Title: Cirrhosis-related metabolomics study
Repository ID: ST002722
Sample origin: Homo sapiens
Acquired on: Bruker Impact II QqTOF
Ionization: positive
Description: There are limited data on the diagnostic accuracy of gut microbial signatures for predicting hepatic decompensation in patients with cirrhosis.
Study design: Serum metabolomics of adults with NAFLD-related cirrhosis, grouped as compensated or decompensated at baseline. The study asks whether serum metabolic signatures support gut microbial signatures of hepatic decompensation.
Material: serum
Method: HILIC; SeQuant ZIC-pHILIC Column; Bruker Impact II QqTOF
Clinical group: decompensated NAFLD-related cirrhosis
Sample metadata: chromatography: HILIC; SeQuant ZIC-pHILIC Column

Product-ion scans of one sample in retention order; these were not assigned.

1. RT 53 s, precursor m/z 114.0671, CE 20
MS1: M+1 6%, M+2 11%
**++++ above 60% of base peak** 70.064, 114.066

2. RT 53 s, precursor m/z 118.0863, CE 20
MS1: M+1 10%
**++++ above 60% of base peak** 72.080

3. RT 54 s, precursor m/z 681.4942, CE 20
**++++ above 60% of base peak** 663.455, 664.459
**+++ 25-60%** 607.390
**++ 5-25%** 665.464

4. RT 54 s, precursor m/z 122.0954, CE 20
**++++ above 60% of base peak** 122.097

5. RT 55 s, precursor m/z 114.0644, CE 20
**++++ above 60% of base peak** 70.065, 114.066

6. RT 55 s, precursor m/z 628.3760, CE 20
**++++ above 60% of base peak** 628.373

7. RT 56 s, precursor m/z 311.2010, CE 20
**++++ above 60% of base peak** 91.054
**+++ 25-60%** 311.200

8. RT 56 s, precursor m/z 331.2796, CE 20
**++++ above 60% of base peak** 91.054
**+++ 25-60%** 149.021

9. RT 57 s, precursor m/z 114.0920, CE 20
**++++ above 60% of base peak** 114.066

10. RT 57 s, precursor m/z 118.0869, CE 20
**++++ above 60% of base peak** 72.081

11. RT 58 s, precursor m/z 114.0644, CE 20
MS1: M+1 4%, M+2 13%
**++++ above 60% of base peak** 114.066
**+++ 25-60%** 70.065

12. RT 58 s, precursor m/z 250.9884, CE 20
**++++ above 60% of base peak** 223.975, 241.986
**+++ 25-60%** 196.964, 250.988

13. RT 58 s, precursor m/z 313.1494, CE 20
**++++ above 60% of base peak** 91.053
**+++ 25-60%** 149.022

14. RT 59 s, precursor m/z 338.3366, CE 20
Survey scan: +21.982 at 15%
**++++ above 60% of base peak** 90.055, 338.341

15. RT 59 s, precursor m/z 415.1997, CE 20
**++++ above 60% of base peak** 119.085

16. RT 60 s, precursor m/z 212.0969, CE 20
**++++ above 60% of base peak** 212.095
**+++ 25-60%** 89.060

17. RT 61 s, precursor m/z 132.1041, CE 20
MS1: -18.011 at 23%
**++++ above 60% of base peak** 86.096
**+++ 25-60%** 89.071

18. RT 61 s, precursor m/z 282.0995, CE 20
**++++ above 60% of base peak** 73.028, 282.099

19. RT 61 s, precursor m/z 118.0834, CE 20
**++++ above 60% of base peak** 72.081

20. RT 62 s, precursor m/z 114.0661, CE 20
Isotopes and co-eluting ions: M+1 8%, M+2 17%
**++++ above 60% of base peak** 70.065, 114.067

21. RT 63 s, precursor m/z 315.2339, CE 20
**++++ above 60% of base peak** 91.055
**+++ 25-60%** 149.023, 315.231

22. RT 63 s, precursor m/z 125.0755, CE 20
**++++ above 60% of base peak** 84.045

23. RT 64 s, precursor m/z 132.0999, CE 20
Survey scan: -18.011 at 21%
**++++ above 60% of base peak** 86.096
**+++ 25-60%** 72.044

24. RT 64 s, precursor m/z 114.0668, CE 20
**++++ above 60% of base peak** 70.065, 114.066

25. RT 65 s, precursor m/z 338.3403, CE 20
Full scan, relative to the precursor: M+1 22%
**++++ above 60% of base peak** 90.055, 338.341

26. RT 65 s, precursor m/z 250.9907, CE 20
**++++ above 60% of base peak** 196.964, 223.976, 241.986

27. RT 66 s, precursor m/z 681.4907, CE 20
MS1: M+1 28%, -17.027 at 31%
**++++ above 60% of base peak** 663.453
**+++ 25-60%** 664.454
**++ 5-25%** 607.389, 608.401, 665.456

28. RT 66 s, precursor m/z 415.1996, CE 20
**++++ above 60% of base peak** 119.086

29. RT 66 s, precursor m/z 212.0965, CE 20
**++++ above 60% of base peak** 212.093

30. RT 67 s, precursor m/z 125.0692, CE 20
**++++ above 60% of base peak** 84.045, 125.071

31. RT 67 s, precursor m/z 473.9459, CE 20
**++++ above 60% of base peak** 473.959

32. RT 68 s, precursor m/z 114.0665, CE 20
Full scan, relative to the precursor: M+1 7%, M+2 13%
**++++ above 60% of base peak** 70.065, 114.066

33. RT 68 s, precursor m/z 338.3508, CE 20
**++++ above 60% of base peak** 338.342

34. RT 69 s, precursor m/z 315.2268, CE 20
**++++ above 60% of base peak** 91.054
**+++ 25-60%** 149.023

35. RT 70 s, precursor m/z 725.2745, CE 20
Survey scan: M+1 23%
**++++ above 60% of base peak** 419.235, 475.296
**+++ 25-60%** 363.171, 476.301

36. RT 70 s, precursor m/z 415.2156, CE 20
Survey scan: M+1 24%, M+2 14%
**++++ above 60% of base peak** 119.085

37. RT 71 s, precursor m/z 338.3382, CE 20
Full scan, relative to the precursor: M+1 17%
**++++ above 60% of base peak** 338.340

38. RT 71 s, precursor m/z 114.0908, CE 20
**++++ above 60% of base peak** 70.065

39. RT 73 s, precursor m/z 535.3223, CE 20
**++++ above 60% of base peak** 363.174, 419.234, 475.295

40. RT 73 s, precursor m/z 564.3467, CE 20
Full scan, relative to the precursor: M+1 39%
**++++ above 60% of base peak** 90.054, 419.233, 475.297
